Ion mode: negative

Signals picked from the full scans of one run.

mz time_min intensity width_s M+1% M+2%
418.110 3.44 4.8e2 3 24 -
223.061 3.44 4.8e2 3 - -
385.117 3.44 1.8e2 3 - -
579.157 3.44 5.5e1 2 - -
471.024 3.45 8.6e1 3 - -
901.268 3.48 1.0e2 3 - -
551.184 3.48 6.2e1 4 - -
267.091 3.50 7.2e1 3 - -
388.075 3.52 4.4e2 3 14 12
389.084 3.53 8.9e1 4 - -
446.119 3.54 1.7e2 3 - -
429.139 3.54 6.2e1 4 30 -
455.100 3.56 6.4e1 7 24 -
755.203 3.57 1.6e2 3 - -
683.262 3.68 1.0e2 3 - -
581.189 3.68 5.1e1 4 - -
502.048 3.69 1.1e2 3 51 -
508.100 3.70 3.0e2 6 20 17
247.061 3.70 6.1e1 3 - -
771.201 3.74 8.7e2 3 36 11
223.064 3.74 1.2e2 4 - -
837.183 3.74 8.9e1 3 - -
739.208 3.75 4.2e3 3 32 10
838.137 3.75 2.0e2 3 - -
839.141 3.75 1.8e2 4 - -
1133.316 3.75 1.2e2 3 - -
857.154 3.75 7.4e1 3 - -
793.138 3.75 5.9e1 4 - -
450.058 3.80 7.5e1 3 - -
434.063 3.81 5.2e1 3 - -
811.308 3.81 9.4e1 4 - -
365.148 3.81 6.6e1 3 - -
389.127 3.81 6.0e1 2 - -
551.179 3.83 3.0e2 5 29 -
447.058 3.83 7.1e1 4 - -
396.174 3.83 6.1e1 3 - -
875.175 3.83 5.9e1 3 - -
772.224 3.83 4.9e1 4 - -
386.115 3.84 1.2e3 3 - -
205.047 3.84 1.1e3 3 - -
223.060 3.84 8.9e2 4 - -
824.152 3.84 6.9e2 3 47 14
530.037 3.84 4.9e2 4 - -
871.166 3.84 3.2e2 4 47 -
1210.278 3.84 3.0e2 3 95 38
387.124 3.84 2.6e2 4 - -
190.027 3.84 2.6e2 4 - -
206.056 3.84 2.0e2 3 - -
265.074 3.84 1.6e2 3 - -
325.096 3.84 1.5e2 3 - -
164.048 3.84 1.4e2 4 - -
224.066 3.84 1.3e2 3 20 -
769.224 3.84 1.0e2 3 - -
501.089 3.84 7.3e1 2 - -
248.069 3.84 7.3e1 3 - -
795.199 3.84 6.8e1 3 - -
116.929 3.84 6.6e1 14 14 -
528.043 3.84 6.2e1 4 - -
221.083 3.84 5.9e1 3 - -
421.096 3.84 5.3e1 3 - -
247.062 3.85 4.0e2 4 - -
531.043 3.85 3.1e2 4 25 23
295.084 3.85 7.3e1 2 - -
870.163 3.85 6.8e1 3 - -
526.047 3.85 5.7e1 4 - -
431.197 3.87 1.8e2 3 - -
468.154 3.88 2.1e2 4 - -
593.157 3.88 1.6e2 3 - -
232.073 3.89 2.2e2 4 - -
233.070 3.89 1.1e2 3 - -
755.206 3.90 3.4e2 3 39 12
549.082 3.91 1.1e2 7 - -
479.061 3.92 1.7e3 4 - -
575.985 3.92 2.6e2 4 - -
480.072 3.92 2.4e2 4 - -
955.139 3.92 2.3e2 3 - -
1008.043 3.92 1.9e2 3 - -
861.172 3.92 8.8e1 3 - -
511.063 3.92 7.9e1 3 23 -
557.025 3.92 7.8e1 2 - -
1010.055 3.92 7.2e1 2 68 -
979.124 3.92 6.9e1 3 - -
509.057 3.93 3.3e2 4 - -
493.064 3.93 2.2e2 4 25 -
873.170 3.93 2.1e2 3 42 83
577.984 3.93 5.1e1 4 - -
475.051 3.93 5.1e1 3 - -
481.062 3.94 3.6e2 5 24 -
1000.203 3.94 5.3e1 3 50 -
506.122 3.95 3.3e2 3 21 -
522.130 3.96 1.7e2 3 29 -
389.126 3.97 1.0e2 2 - -
551.181 3.97 8.1e1 8 - -
785.213 3.97 6.7e1 3 - -
1233.282 3.97 5.7e1 3 - -
722.134 3.97 4.9e1 3 - -
755.203 3.98 3.8e3 3 33 10
205.051 3.98 3.9e2 3 - -
386.120 3.98 3.8e2 3 - -
223.062 3.98 3.4e2 3 15 -
609.150 3.98 2.2e2 3 - -
484.036 3.98 2.2e2 3 40 -
824.152 3.98 1.7e2 2 - -
247.063 3.98 1.6e2 3 - -
853.174 3.98 9.4e1 3 - -
873.155 3.98 8.6e1 2 - -
190.027 3.98 7.5e1 4 - -
854.145 3.99 1.0e2 4 - -
808.129 3.99 9.0e1 3 - -
855.142 3.99 8.8e1 5 - -
809.120 3.99 7.3e1 3 - -
681.249 4.00 2.8e2 4 - -
519.188 4.00 2.4e2 3 34 -
667.196 4.00 1.1e2 5 41 -
682.243 4.00 1.0e2 3 - -
734.157 4.00 6.2e1 3 - -
209.047 4.00 6.0e1 3 - -
667.187 4.01 1.3e2 4 35 -
431.192 4.03 8.1e2 3 - -
385.187 4.03 5.9e2 3 - -
485.112 4.03 1.3e2 3 - -
433.209 4.03 9.4e1 4 - -
223.135 4.03 8.5e1 3 - -
153.092 4.03 7.3e1 3 - -
161.046 4.03 6.7e1 3 - -
116.930 4.03 5.1e1 7 - -
193.052 4.03 5.3e1 7 - -
369.083 4.04 6.4e2 2 22 -
785.216 4.07 1.4e2 4 - -
681.241 4.08 7.5e1 4 - -
474.114 4.10 7.6e1 2 - -
756.211 4.11 1.0e2 4 - -
551.176 4.13 1.0e2 3 - -
267.090 4.13 1.0e2 3 - -
593.154 4.14 9.3e1 3 34 -
1341.344 4.15 2.1e2 4 54 21
648.168 4.16 1.9e2 4 39 -
825.252 4.16 1.5e2 3 40 -
369.085 4.17 3.6e2 4 - -
460.134 4.17 2.6e2 3 - -
352.107 4.17 1.3e2 4 - -
369.082 4.18 3.3e2 3 - -
130.088 4.18 8.3e1 3 - -
172.098 4.19 5.7e1 3 - -
513.210 4.20 2.4e2 3 31 -
533.168 4.20 9.0e1 4 22 -
593.150 4.26 1.7e3 4 30 8
692.077 4.26 1.0e2 5 - -
646.063 4.26 5.4e1 3 64 -
322.095 4.27 8.4e1 4 - -
825.253 4.27 5.9e1 3 - -
420.043 4.28 1.5e2 5 - -
915.279 4.28 5.7e1 3 46 -
420.037 4.29 2.0e2 3 - -
335.048 4.29 6.0e1 3 - -
161.047 4.30 4.9e1 4 - -
581.190 4.32 9.9e1 4 - -
267.089 4.34 6.8e1 5 - -
753.225 4.37 4.9e2 4 36 -
739.209 4.37 1.1e2 5 - -
591.170 4.37 8.0e1 4 - -
441.285 4.37 5.6e1 3 - -
739.217 4.38 1.0e2 4 - -
475.175 4.39 1.4e2 3 - -
385.189 4.39 7.1e1 3 - -
697.201 4.41 7.3e1 4 33 -
521.204 4.43 8.8e1 4 - -
116.928 4.46 5.6e1 31 - -
797.323 4.47 1.7e2 4 - -
813.327 4.48 9.9e1 4 - -
479.065 4.51 6.7e2 5 - -
578.982 4.51 9.4e1 5 - -
446.045 4.52 1.0e3 4 - -
478.064 4.52 9.9e2 5 - -
447.053 4.52 7.5e2 4 - -
482.068 4.52 4.2e2 3 22 -
575.985 4.52 1.7e2 4 34 -
543.059 4.52 7.2e1 4 - -
450.068 4.52 9.2e1 3 - -
385.146 4.52 5.6e1 4 - -
547.992 4.52 4.9e1 4 - -
477.053 4.53 3.2e3 5 - -
479.061 4.53 7.7e2 4 - -
509.059 4.53 1.2e2 4 - -
464.076 4.54 1.7e2 3 - -
739.218 4.55 1.2e2 4 - -
530.113 4.56 2.9e2 3 - -
485.114 4.56 1.0e2 3 - -
431.192 4.57 6.2e2 3 - -
753.226 4.58 1.2e2 4 - -
577.148 4.61 4.1e3 3 - -
578.161 4.61 1.4e3 4 26 5
676.076 4.61 2.6e2 4 - -
677.082 4.61 2.1e2 4 34 27
1155.331 4.61 9.7e1 3 - -
565.194 4.66 3.3e2 4 - -
618.105 4.66 6.7e1 4 47 -
607.172 4.68 8.5e1 3 - -
521.205 4.69 2.9e2 4 31 -
329.141 4.69 2.1e2 4 21 -
359.153 4.69 1.2e2 3 - -
717.283 4.70 7.2e1 5 - -
781.288 4.71 8.0e1 3 32 -
454.024 4.74 6.1e1 5 - -
717.277 4.79 8.0e1 4 - -
533.164 4.79 1.8e2 5 - -
463.147 4.80 3.0e2 4 23 -
562.062 4.80 3.0e2 4 - -
341.107 4.80 6.2e1 3 - -
225.114 4.81 5.0e1 4 - -
753.233 4.82 7.9e1 5 48 -
511.111 4.85 1.2e2 5 31 -
510.194 4.88 1.2e2 3 - -
505.132 4.88 6.0e1 4 - -
309.106 4.89 7.9e1 4 - -
485.007 4.89 6.4e1 4 - -
732.062 4.90 2.5e3 5 60 19
339.073 4.90 1.3e3 3 18 -
224.065 4.90 7.9e2 4 - -
438.998 4.90 5.2e2 5 - -
703.113 4.90 5.0e2 5 35 10
649.180 4.90 1.9e2 5 - -
1073.160 4.90 1.6e2 5 58 69
717.097 4.90 9.2e1 4 - -
116.929 4.90 7.7e1 73 - -
743.096 4.90 5.7e1 4 - -
1057.190 4.90 5.2e1 5 - -
223.041 4.90 2.3e3 3 - -
164.043 4.90 8.3e2 9 - -
208.037 4.90 4.2e2 5 - -
179.070 4.90 4.0e2 5 - -
735.076 4.90 3.9e2 4 34 36
223.417 4.90 2.6e2 3 - -
701.131 4.90 2.3e2 5 - -
149.025 4.90 1.6e2 10 13 -
702.124 4.90 1.6e2 5 - -
561.129 4.90 1.4e2 5 36 -
1070.138 4.90 1.4e2 4 100 -
445.114 4.90 1.2e2 8 - -
665.142 4.90 1.1e2 9 - -
223.514 4.90 9.7e1 2 - -
807.300 4.90 7.6e1 6 - -
147.046 4.90 7.5e1 4 - -
650.191 4.90 7.5e1 5 - -
163.041 4.90 5.9e1 5 - -
440.995 4.90 5.8e1 5 - -
741.080 4.90 5.7e1 3 - -
748.063 4.90 5.7e1 4 - -
740.074 4.90 5.4e1 4 - -
180.078 4.90 5.1e1 6 - -
677.134 4.91 3.2e3 5 34 -
427.104 4.91 5.5e2 4 24 -
730.054 4.91 5.3e2 9 74 -
517.139 4.91 2.4e2 5 31 -
222.054 4.91 2.2e2 5 - -
225.064 4.91 1.8e2 4 - -
165.051 4.91 1.3e2 6 - -
711.145 4.91 1.2e2 4 - -
695.150 4.91 1.0e2 5 38 18
338.068 4.91 9.4e1 4 - -
178.064 4.91 8.6e1 3 - -
665.132 4.91 8.2e1 4 45 -
209.045 4.91 7.6e1 5 - -
807.315 4.91 6.7e1 6 65 -
166.064 4.91 6.3e1 5 - -
1041.180 4.91 5.4e1 4 - -
239.059 4.91 5.1e1 4 - -
401.127 4.92 1.8e2 4 - -
439.999 4.92 1.5e2 4 - -
728.061 4.92 1.0e2 4 70 -
421.993 4.92 8.5e1 6 - -
395.001 4.93 5.6e1 8 - -
483.997 4.94 2.7e2 6 23 -
456.003 4.94 1.2e2 7 - -
455.045 4.94 5.8e1 8 - -
307.174 4.96 5.2e1 6 - -
439.995 4.96 5.7e1 4 - -
223.051 4.98 1.5e3 4 - -
133.013 4.98 8.9e2 4 - -
115.002 4.98 3.7e2 5 - -
526.005 4.98 9.7e1 3 - -
533.170 4.98 8.5e1 6 - -
728.071 4.98 7.7e1 4 - -
1070.147 4.98 6.3e1 5 - -
178.063 4.98 5.5e1 5 - -
1125.067 4.98 5.0e1 5 - -
420.988 4.99 1.1e2 4 - -
421.999 4.99 9.2e1 6 - -
428.104 4.99 8.9e1 4 - -
680.146 4.99 5.7e1 6 - -
392.993 5.00 5.1e1 4 - -
357.135 5.07 1.6e2 5 22 -
357.137 5.07 1.5e2 5 23 -
519.192 5.07 8.7e1 2 33 -
119.050 5.10 5.1e1 5 - -
207.031 5.11 8.9e1 5 - -
469.210 5.13 1.4e2 4 - -
501.165 5.28 1.1e2 4 - -
478.086 5.28 9.1e2 5 21 20
463.096 5.28 6.6e2 4 - -
464.091 5.28 6.0e2 4 18 8
789.228 5.28 2.3e2 6 39 -
561.014 5.28 1.0e2 4 - -
500.155 5.28 5.6e1 5 - -
623.168 5.31 1.2e2 4 34 -
419.138 5.32 7.5e1 5 - -
439.164 5.34 6.3e1 4 - -
223.068 5.34 5.5e1 7 - -
235.099 5.34 5.4e1 4 - -
821.328 5.34 1.1e2 4 57 -
837.323 5.35 1.1e2 4 50 -
500.160 5.42 7.0e1 4 - -
591.170 5.43 1.5e3 5 31 9
385.122 5.43 8.7e1 6 - -
223.061 5.43 5.2e1 6 - -
247.061 5.43 5.0e1 6 - -
691.096 5.44 9.1e1 5 - -
736.099 5.45 1.1e2 5 37 -
681.375 5.48 7.1e1 7 - -
789.234 5.49 6.1e1 5 - -
593.153 5.63 5.8e1 5 - -
225.115 5.67 6.0e1 4 - -
543.181 5.70 5.3e1 5 - -
508.102 5.71 1.3e2 6 20 23
492.106 5.71 9.9e1 5 22 -
521.334 5.71 7.4e1 5 - -
775.319 5.72 1.5e2 5 - -
521.134 5.72 6.2e1 5 - -
591.172 5.75 9.0e2 6 31 -
736.095 5.75 1.0e2 7 35 -
691.099 5.75 5.6e1 5 - -
593.184 5.79 5.6e1 4 - -
464.108 5.85 5.5e1 4 - -
521.339 5.89 7.1e1 13 - -
519.320 5.94 1.5e2 4 23 -
479.117 5.98 3.8e2 8 - -
495.115 5.98 5.3e1 5 - -
476.074 5.99 4.8e3 5 - -
478.102 5.99 2.7e3 7 - -
575.030 5.99 4.3e2 8 31 22
953.231 5.99 2.9e2 5 38 40
556.068 5.99 1.2e2 6 - -
1009.154 5.99 1.2e2 4 - -
529.024 5.99 7.3e1 8 - -
998.285 5.99 5.7e1 4 - -
481.119 5.99 5.2e1 5 - -
477.097 6.00 2.7e3 6 - -
1006.148 6.00 2.6e2 6 49 40
480.108 6.00 1.9e2 8 - -
975.212 6.00 1.2e2 6 41 75
476.625 6.00 9.3e1 4 - -
476.764 6.00 9.3e1 3 - -
571.040 6.00 5.2e1 7 - -
493.109 6.00 3.1e2 9 - -
969.218 6.01 5.1e1 5 - -
353.106 6.01 4.9e1 7 - -
547.038 6.03 7.8e1 6 43 -
492.102 6.05 1.4e3 9 - -
494.106 6.05 2.8e2 9 - -
495.103 6.06 5.0e1 4 - -
591.022 6.07 6.1e1 6 - -
592.168 6.17 6.1e1 3 - -
591.174 6.19 1.6e2 21 - -
519.321 6.28 8.3e1 9 - -
444.142 6.78 9.5e1 5 - -
545.263 7.06 4.9e1 9 - -
689.332 7.50 6.5e1 7 - -
531.282 7.87 4.9e1 3 - -
562.096 7.98 6.3e1 12 - -
689.340 8.26 9.4e1 8 32 -
530.089 8.95 2.9e2 9 31 -
647.331 8.97 6.8e1 8 - -
236.108 9.08 9.7e1 3 - -
221.156 9.09 6.2e1 3 - -
293.179 9.09 5.1e1 7 - -
530.092 9.36 1.3e2 8 25 -
531.283 9.83 1.7e2 11 34 -
485.278 9.83 1.6e2 14 30 -
249.188 9.83 1.1e2 12 21 -
532.285 9.89 4.9e1 5 - -
721.368 10.05 2.4e2 12 33 -
675.363 10.06 4.0e2 13 34 -
722.365 10.16 7.3e1 7 - -
249.181 10.20 5.5e1 2 - -
249.187 10.23 7.2e1 7 - -
249.184 10.36 6.3e1 7 - -
675.364 10.64 1.7e2 8 - -
559.313 11.09 5.3e1 12 44 -
265.153 11.40 6.1e1 22 - -
819.459 11.95 2.3e2 32 48 -
820.458 12.42 1.1e2 4 39 -
805.482 12.83 7.1e1 16 - -
847.496 12.98 5.7e1 5 - -
805.479 13.07 7.4e1 7 44 -
847.491 13.11 5.4e1 6 - -
485.290 13.18 6.1e1 6 - -
485.287 13.25 5.2e1 2 - -
847.492 13.27 5.1e1 12 - -
485.290 13.35 5.7e1 5 - -
485.288 13.53 6.0e1 26 - -
